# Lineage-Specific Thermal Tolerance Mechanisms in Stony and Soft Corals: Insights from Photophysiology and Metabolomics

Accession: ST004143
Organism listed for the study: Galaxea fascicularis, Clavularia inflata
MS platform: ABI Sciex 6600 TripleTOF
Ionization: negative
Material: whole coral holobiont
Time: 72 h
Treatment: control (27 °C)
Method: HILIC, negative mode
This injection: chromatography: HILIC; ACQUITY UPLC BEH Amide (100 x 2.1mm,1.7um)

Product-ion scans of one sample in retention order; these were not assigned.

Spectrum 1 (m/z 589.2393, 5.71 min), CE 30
strong (>30%): 589.2399
medium (5-30%): 315.1390
weak (<5%): 215.1210 545.2529

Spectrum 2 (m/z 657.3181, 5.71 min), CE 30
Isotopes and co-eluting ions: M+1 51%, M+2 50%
strong (>30%): 613.2906 657.3215
medium (5-30%): 274.1250

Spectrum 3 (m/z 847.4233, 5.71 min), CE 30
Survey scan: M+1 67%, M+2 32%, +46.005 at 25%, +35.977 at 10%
strong (>30%): 847.4218
weak (<5%): 829.4064

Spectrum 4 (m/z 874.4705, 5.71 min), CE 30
strong (>30%): 874.4716
medium (5-30%): 830.4817

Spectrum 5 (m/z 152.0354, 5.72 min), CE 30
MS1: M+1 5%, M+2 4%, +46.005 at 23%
strong (>30%): 64.0180
medium (5-30%): 109.0168

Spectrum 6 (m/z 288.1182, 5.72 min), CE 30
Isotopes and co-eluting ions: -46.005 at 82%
strong (>30%): 127.0857 139.0958 153.0615
medium (5-30%): 74.0261

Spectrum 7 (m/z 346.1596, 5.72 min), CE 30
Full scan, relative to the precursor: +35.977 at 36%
strong (>30%): 267.0982
medium (5-30%): 112.0389 117.0686

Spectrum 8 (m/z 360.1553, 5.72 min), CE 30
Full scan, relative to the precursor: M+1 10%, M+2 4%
strong (>30%): 88.0398 110.0272 144.0842 201.0940
medium (5-30%): 59.0163 74.0225

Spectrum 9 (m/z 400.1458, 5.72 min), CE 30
strong (>30%): 184.0747 370.1365
medium (5-30%): 113.0351 129.1092

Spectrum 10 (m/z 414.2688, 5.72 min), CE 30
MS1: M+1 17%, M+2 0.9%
strong (>30%): 130.0882 414.2679
medium (5-30%): 144.1139

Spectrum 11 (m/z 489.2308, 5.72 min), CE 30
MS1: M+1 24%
strong (>30%): 445.2055 489.2307
medium (5-30%): 415.1886 445.2310

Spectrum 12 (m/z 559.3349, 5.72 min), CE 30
strong (>30%): 515.3161 515.3323
medium (5-30%): 524.2534

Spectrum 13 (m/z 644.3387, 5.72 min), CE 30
strong (>30%): 600.3509 614.3745 626.3594 644.3365

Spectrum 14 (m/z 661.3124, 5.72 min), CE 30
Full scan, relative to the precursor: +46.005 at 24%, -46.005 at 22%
strong (>30%): 643.3148

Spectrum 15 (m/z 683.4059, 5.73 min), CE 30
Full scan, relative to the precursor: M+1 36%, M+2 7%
strong (>30%): 683.4107
medium (5-30%): 653.3953

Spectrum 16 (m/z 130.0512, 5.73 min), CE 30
strong (>30%): 128.0295

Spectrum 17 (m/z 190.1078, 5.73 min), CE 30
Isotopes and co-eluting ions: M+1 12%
strong (>30%): 59.0140

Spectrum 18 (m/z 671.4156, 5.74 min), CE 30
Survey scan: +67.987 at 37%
strong (>30%): 671.4088
medium (5-30%): 653.3821

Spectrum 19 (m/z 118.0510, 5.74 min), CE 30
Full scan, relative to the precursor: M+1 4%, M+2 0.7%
strong (>30%): 100.9314

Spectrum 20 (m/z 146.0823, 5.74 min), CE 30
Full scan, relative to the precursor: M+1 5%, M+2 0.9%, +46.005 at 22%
strong (>30%): 59.0176

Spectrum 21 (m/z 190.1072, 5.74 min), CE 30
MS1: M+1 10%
strong (>30%): 59.0145

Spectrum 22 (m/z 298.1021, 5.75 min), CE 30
strong (>30%): 74.0282 118.0504 145.0949 157.0577 157.0653

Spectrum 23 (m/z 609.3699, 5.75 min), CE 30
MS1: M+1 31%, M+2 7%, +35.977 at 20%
strong (>30%): 565.3376 609.3691
medium (5-30%): 565.3590

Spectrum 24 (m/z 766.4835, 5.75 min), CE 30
strong (>30%): 766.4896

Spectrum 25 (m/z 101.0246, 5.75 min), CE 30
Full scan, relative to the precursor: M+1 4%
strong (>30%): 56.9857
medium (5-30%): 60.9943

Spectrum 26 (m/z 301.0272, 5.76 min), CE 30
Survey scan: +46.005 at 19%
strong (>30%): 59.0148 159.0133 182.0648 248.9689 248.9882
medium (5-30%): 241.2167

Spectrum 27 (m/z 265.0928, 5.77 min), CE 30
strong (>30%): 96.9604
medium (5-30%): 59.0157 85.0309 149.0696

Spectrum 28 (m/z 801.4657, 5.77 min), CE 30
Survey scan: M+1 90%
strong (>30%): 735.3373 801.4699

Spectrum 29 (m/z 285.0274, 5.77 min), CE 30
strong (>30%): 80.9657 225.0082 285.0241
medium (5-30%): 79.9575 122.9763 148.9925

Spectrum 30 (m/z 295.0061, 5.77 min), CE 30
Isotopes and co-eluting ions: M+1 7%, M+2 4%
strong (>30%): 70.0289 102.0012 114.0176
medium (5-30%): 59.0117 64.9510 120.0073 148.0075

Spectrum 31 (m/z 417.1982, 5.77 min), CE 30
strong (>30%): 149.0714 281.1042

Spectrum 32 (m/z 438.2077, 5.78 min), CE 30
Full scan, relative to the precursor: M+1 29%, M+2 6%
strong (>30%): 153.0759 438.2131
medium (5-30%): 108.0544 127.0546 173.0951 246.0993 258.1817 266.1621 394.2335
weak (<5%): 301.1541

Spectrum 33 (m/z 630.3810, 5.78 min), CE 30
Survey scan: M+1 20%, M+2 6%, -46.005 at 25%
strong (>30%): 586.3504
medium (5-30%): 630.3821

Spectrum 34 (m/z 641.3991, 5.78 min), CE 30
strong (>30%): 641.3945
medium (5-30%): 597.3250
weak (<5%): 537.3079 579.3099 623.3023

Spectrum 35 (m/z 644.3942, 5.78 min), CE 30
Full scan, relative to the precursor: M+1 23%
strong (>30%): 644.3918
medium (5-30%): 600.3268 600.3563 600.3770 614.3806
weak (<5%): 600.3941 614.4074

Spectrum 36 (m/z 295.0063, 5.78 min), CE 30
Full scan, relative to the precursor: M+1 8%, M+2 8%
strong (>30%): 70.0309 114.0186
medium (5-30%): 64.9563 86.0248 102.0010 120.0128 148.0064
weak (<5%): 134.0304

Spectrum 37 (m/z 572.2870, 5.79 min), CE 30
strong (>30%): 152.9982 272.1375 300.2150 528.2646 528.2830 542.2499 542.3391
medium (5-30%): 542.3031

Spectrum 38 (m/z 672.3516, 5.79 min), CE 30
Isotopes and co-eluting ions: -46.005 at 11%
strong (>30%): 340.6751 628.2962 628.3314 654.3439
medium (5-30%): 612.3606 628.3596

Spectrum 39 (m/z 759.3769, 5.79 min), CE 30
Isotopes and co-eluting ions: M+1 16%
strong (>30%): 759.3771
medium (5-30%): 627.3381 715.4326 741.3630 741.3871
weak (<5%): 741.4216

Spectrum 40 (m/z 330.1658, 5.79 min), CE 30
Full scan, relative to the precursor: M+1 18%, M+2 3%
strong (>30%): 101.0683 128.0399 130.0889 138.0558 155.0838 157.1311 201.1249 268.1531 312.1655
medium (5-30%): 88.0444

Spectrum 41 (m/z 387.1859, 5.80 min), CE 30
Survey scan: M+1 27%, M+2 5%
strong (>30%): 281.1190
medium (5-30%): 59.0165 87.0574 128.0327 241.1188 258.1498 295.1789
weak (<5%): 185.0556

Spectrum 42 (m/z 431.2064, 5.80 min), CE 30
strong (>30%): 128.0390 401.1740 431.2054
medium (5-30%): 184.0643 216.1236 244.1002 258.1442

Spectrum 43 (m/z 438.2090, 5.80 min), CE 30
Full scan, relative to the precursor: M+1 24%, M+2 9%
strong (>30%): 438.2045
medium (5-30%): 127.0533 129.1092 153.0747 153.0831 211.0783 240.1364 284.1370 321.1274 323.1941

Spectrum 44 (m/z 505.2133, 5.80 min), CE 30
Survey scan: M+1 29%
strong (>30%): 441.2029 490.1871
medium (5-30%): 461.1834

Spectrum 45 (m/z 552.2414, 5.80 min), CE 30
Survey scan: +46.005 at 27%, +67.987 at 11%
strong (>30%): 464.2195 492.2025 492.2305
medium (5-30%): 464.2389

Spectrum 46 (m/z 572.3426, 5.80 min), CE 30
strong (>30%): 572.3469
medium (5-30%): 329.1498 397.1996 528.3340
weak (<5%): 542.2606 542.3423

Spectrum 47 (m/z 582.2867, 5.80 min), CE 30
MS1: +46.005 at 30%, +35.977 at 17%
strong (>30%): 258.1821 582.2853

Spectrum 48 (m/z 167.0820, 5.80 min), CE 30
strong (>30%): 120.9410

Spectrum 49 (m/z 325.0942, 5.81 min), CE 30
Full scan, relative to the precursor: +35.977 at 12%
strong (>30%): 149.0700 317.0451
medium (5-30%): 59.0171 71.0147 107.0622 248.0606

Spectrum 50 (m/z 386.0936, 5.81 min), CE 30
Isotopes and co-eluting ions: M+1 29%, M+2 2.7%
strong (>30%): 61.9891
medium (5-30%): 45.9951

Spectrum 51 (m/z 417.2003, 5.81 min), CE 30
strong (>30%): 338.1406 352.1523
medium (5-30%): 172.1106 243.0892 253.0837

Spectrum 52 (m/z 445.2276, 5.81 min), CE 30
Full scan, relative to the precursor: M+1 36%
strong (>30%): 145.0607 397.2032 445.2252
medium (5-30%): 258.1891 340.1895 365.2094 382.9912 401.1667 415.1735 415.2115

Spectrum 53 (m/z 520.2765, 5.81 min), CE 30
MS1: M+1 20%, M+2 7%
strong (>30%): 485.2404 520.2750
medium (5-30%): 388.2007

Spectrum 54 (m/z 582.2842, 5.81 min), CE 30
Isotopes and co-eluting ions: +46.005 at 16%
strong (>30%): 258.1812

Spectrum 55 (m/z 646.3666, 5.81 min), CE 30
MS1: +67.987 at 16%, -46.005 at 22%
strong (>30%): 646.3641
medium (5-30%): 602.3385 602.3704 616.3484
weak (<5%): 572.3450 616.3631

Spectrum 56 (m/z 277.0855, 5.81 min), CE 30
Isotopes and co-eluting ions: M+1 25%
strong (>30%): 46.9967

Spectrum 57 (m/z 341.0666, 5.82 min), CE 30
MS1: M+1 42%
strong (>30%): 124.9645 149.0711

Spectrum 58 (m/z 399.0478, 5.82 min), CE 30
strong (>30%): 175.0079 317.0561
medium (5-30%): 122.9778 158.9775 164.9839 306.9951 339.0244

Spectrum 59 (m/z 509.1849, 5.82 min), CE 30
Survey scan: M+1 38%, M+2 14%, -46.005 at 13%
strong (>30%): 149.0704 243.0985
medium (5-30%): 167.0815

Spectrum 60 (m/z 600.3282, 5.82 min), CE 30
strong (>30%): 556.2952 556.3451 600.3356
medium (5-30%): 258.1845 556.3113 582.2944
weak (<5%): 582.2707
